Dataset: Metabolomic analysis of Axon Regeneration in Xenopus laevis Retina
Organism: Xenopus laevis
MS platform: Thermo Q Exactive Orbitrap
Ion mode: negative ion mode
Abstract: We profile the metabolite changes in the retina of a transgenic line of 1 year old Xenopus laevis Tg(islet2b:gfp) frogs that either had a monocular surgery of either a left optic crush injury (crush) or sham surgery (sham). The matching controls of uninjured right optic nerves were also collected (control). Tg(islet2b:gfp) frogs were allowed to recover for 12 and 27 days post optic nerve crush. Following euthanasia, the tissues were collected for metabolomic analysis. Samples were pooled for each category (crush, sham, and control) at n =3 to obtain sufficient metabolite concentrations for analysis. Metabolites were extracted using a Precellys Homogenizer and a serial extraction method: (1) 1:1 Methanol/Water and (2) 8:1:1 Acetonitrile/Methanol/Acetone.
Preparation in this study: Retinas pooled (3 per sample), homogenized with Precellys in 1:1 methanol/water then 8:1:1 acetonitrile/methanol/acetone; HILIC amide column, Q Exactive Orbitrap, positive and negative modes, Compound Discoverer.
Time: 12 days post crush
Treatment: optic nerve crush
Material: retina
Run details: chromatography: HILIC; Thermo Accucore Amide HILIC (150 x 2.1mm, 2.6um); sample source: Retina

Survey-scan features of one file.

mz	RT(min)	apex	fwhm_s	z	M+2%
339.200	0.33	2.2e4	12	-	-
103.014	0.33	2.1e4	15	-	-
131.034	0.33	2.1e4	5	-	-
87.722	0.33	2.0e4	8	-	-
258.046	0.33	1.9e4	13	-	-
183.004	0.33	1.9e4	8	-	-
241.758	0.33	1.9e4	5	-	-
249.099	0.33	1.8e4	9	-	-
145.050	0.33	1.8e4	6	-	-
187.860	0.33	1.8e4	8	-	-
115.920	0.33	1.7e4	7	-	-
484.264	0.33	1.7e4	7	-	-
150.886	0.33	1.7e4	5	-	-
144.056	0.33	1.6e4	6	-	-
239.760	0.33	1.6e4	7	-	-
438.244	0.33	1.6e4	9	-	-
308.998	0.33	1.6e4	20	-	-
242.990	0.33	1.6e4	7	-	-
452.923	0.33	1.4e4	9	-	-
116.024	0.33	1.4e4	9	-	-
789.477	0.33	1.4e4	8	-	-
88.003	0.33	1.3e4	12	-	-
129.055	0.33	1.3e4	12	-	-
247.810	0.33	1.3e4	5	-	-
215.132	0.33	1.2e4	5	-	-
121.011	0.33	1.2e4	8	-	-
87.724	0.34	1.3e4	12	-	-
300.031	0.34	1.2e4	5	-	-
162.981	0.36	2.0e5	20	-	-
323.014	0.36	1.2e4	27	-	-
159.869	0.38	4.4e5	4	-	-
157.870	0.38	4.4e5	8	-	-
139.001	0.38	3.0e5	4	-	-
137.008	0.38	1.5e5	6	-	-
172.084	0.38	1.3e5	6	-	-
298.943	0.38	1.0e5	10	-	-
158.846	0.38	7.7e4	5	-	-
121.912	0.38	7.0e4	4	-	-
172.092	0.38	6.7e4	5	-	-
224.803	0.38	5.3e4	3	-	-
172.094	0.38	4.7e4	12	-	-
166.832	0.38	4.4e4	6	-	-
161.841	0.38	4.3e4	9	-	-
179.902	0.38	3.1e4	9	-	-
226.801	0.38	2.8e4	9	-	-
167.900	0.38	2.5e4	7	-	-
146.891	0.38	2.4e4	8	-	-
595.326	0.38	2.3e4	9	-	-
277.131	0.38	2.2e4	10	-	-
364.053	0.38	2.0e4	9	-	-
87.720	0.38	1.9e4	7	-	-
114.016	0.38	1.9e4	6	-	-
91.000	0.38	1.9e4	7	-	-
91.011	0.38	1.8e4	8	-	-
161.864	0.38	1.7e4	12	-	-
90.993	0.38	1.7e4	8	-	-
434.240	0.38	1.4e4	6	-	-
245.947	0.38	1.3e4	6	-	-
173.108	0.38	1.2e4	12	-	-
156.054	0.38	1.2e4	8	-	-
246.805	0.40	2.0e5	5	-	-
172.091	0.40	1.7e5	6	-	-
180.899	0.40	1.5e5	5	-	-
172.084	0.40	1.4e5	10	-	-
178.815	0.40	9.9e4	6	-	-
235.926	0.40	8.7e4	8	-	-
146.907	0.40	7.1e4	8	-	-
248.802	0.40	6.5e4	5	-	-
148.906	0.40	3.3e4	9	-	-
108.934	0.40	2.9e4	12	-	-
100.904	0.40	2.7e4	8	-	-
231.931	0.40	2.7e4	14	-	-
123.910	0.40	2.6e4	4	-	-
187.893	0.40	2.2e4	7	-	-
87.723	0.40	1.3e4	12	-	-
110.933	0.40	1.3e4	14	-	-
310.733	0.41	1.0e5	5	-	-
158.870	0.41	4.3e4	6	-	-
160.867	0.41	1.6e4	7	-	-
139.896	0.41	1.6e4	6	-	-
244.807	0.43	2.1e5	8	-	-
312.731	0.43	1.8e5	5	-	-
314.729	0.43	1.4e5	5	-	-
316.726	0.43	6.9e4	5	-	-
233.827	0.43	2.7e4	6	-	-
177.865	0.43	2.5e4	8	-	-
187.839	0.43	1.4e4	7	-	-
227.794	0.45	4.2e5	5	-	-
305.963	0.45	3.2e5	4	-	-
307.961	0.45	2.5e5	3	-	-
137.008	0.45	2.5e5	4	-	-
125.899	0.45	2.4e5	7	-	-
180.972	0.45	1.8e5	4	-	-
170.870	0.45	1.4e5	4	-	-
125.898	0.45	1.3e5	8	-	-
189.931	0.45	1.2e5	4	-	-
172.867	0.45	1.1e5	4	-	-
107.993	0.45	1.1e5	7	-	-
91.004	0.45	1.0e5	5	-	-
144.894	0.45	9.9e4	7	-	-
248.960	0.45	9.8e4	4	-	-
232.764	0.45	9.6e4	5	-	-
182.896	0.45	9.5e4	5	-	-
127.896	0.45	9.3e4	3	-	-
176.817	0.45	8.3e4	4	-	-
229.791	0.45	6.7e4	6	-	-
144.893	0.45	6.4e4	10	-	-
258.916	0.45	6.0e4	5	-	-
98.906	0.45	6.0e4	7	-	-
152.924	0.45	5.5e4	7	-	-
188.932	0.45	4.5e4	9	-	-
231.829	0.45	3.9e4	5	-	-
192.928	0.45	3.5e4	5	-	-
165.902	0.45	3.3e4	4	-	-
267.748	0.45	3.1e4	6	-	-
154.923	0.45	2.2e4	13	-	-
87.718	0.45	2.0e4	7	-	-
305.963	0.54	4.5e5	5	-	-
307.961	0.54	4.1e5	5	-	-
137.008	0.54	4.0e5	4	-	-
214.135	0.54	3.8e5	4	1	-
189.931	0.54	3.8e5	6	-	-
186.103	0.54	3.7e5	4	-	-
125.899	0.54	3.7e5	6	-	-
82.971	0.54	3.7e5	4	-	-
172.867	0.54	3.3e5	8	-	-
139.001	0.54	3.3e5	4	-	-
244.807	0.54	3.1e5	5	-	-
200.119	0.54	3.1e5	4	-	-
421.227	0.54	2.9e5	4	1	-
246.805	0.54	2.6e5	5	-	-
178.815	0.54	2.6e5	4	-	-
125.898	0.54	2.6e5	5	-	-
312.731	0.54	2.4e5	3	-	-
182.896	0.54	2.4e5	6	-	-
235.926	0.54	2.3e5	4	-	-
107.993	0.54	2.2e5	4	-	-
176.817	0.54	1.9e5	5	-	-
391.189	0.54	1.9e5	4	-	-
144.894	0.54	1.9e5	5	-	-
164.004	0.54	1.8e5	4	-	-
248.961	0.54	1.7e5	5	-	-
207.836	0.54	1.6e5	4	-	-
205.839	0.54	1.6e5	4	-	-
144.893	0.54	1.6e5	5	-	-
309.959	0.54	1.5e5	8	-	-
310.733	0.54	1.4e5	3	-	-
386.075	0.54	1.2e5	4	-	-
201.801	0.54	1.1e5	4	-	-
381.160	0.54	1.1e5	4	-	-
224.804	0.54	1.1e5	4	-	-
345.184	0.54	1.1e5	4	-	-
260.141	0.54	1.0e5	4	-	-
158.846	0.54	1.0e5	7	-	-
98.906	0.54	9.9e4	4	-	-
138.005	0.54	9.6e4	4	-	-
232.109	0.54	8.8e4	4	-	-
248.802	0.54	8.7e4	7	-	-
246.125	0.54	7.6e4	4	-	-
316.727	0.54	7.4e4	4	-	-
117.018	0.54	7.3e4	5	-	-
146.891	0.54	7.3e4	7	-	-
236.087	0.54	7.3e4	4	-	-
105.959	0.54	7.2e4	4	-	-
298.943	0.54	7.2e4	4	-	-
193.815	0.54	7.2e4	4	-	-
82.953	0.54	6.9e4	6	-	-
325.185	0.54	6.6e4	4	-	-
100.904	0.54	6.6e4	5	-	-
336.078	0.54	5.7e4	4	-	-
108.934	0.54	5.7e4	7	-	-
255.771	0.54	5.5e4	9	-	-
222.080	0.54	5.2e4	6	-	-
194.988	0.54	5.1e4	6	-	-
210.884	0.54	4.9e4	8	-	-
383.157	0.54	4.7e4	9	-	-
209.833	0.54	4.6e4	8	-	-
328.128	0.54	4.4e4	4	-	-
250.112	0.54	4.3e4	4	-	-
311.169	0.54	3.9e4	5	-	-
257.819	0.54	3.9e4	5	-	-
118.004	0.54	3.8e4	4	-	-
255.822	0.54	2.8e4	4	-	-
167.900	0.54	2.6e4	6	-	-
148.906	0.54	2.4e4	8	-	-
126.979	0.54	2.4e4	6	-	-
131.034	0.54	2.2e4	7	-	-
87.717	0.54	1.8e4	4	-	-
263.115	0.54	1.6e4	8	-	-
121.003	0.54	1.5e4	3	-	-
87.715	0.54	1.4e4	3	-	-
162.838	0.61	2.9e5	3	-	-
162.981	0.61	2.3e5	19	-	-
221.800	0.61	1.6e5	4	-	-
173.084	0.61	9.9e4	4	-	-
138.859	0.61	7.7e4	5	-	-
190.928	0.61	7.5e4	4	-	-
194.988	0.61	6.1e4	16	-	-
187.860	0.61	5.7e4	4	-	-
233.219	0.64	1.6e4	6	-	-
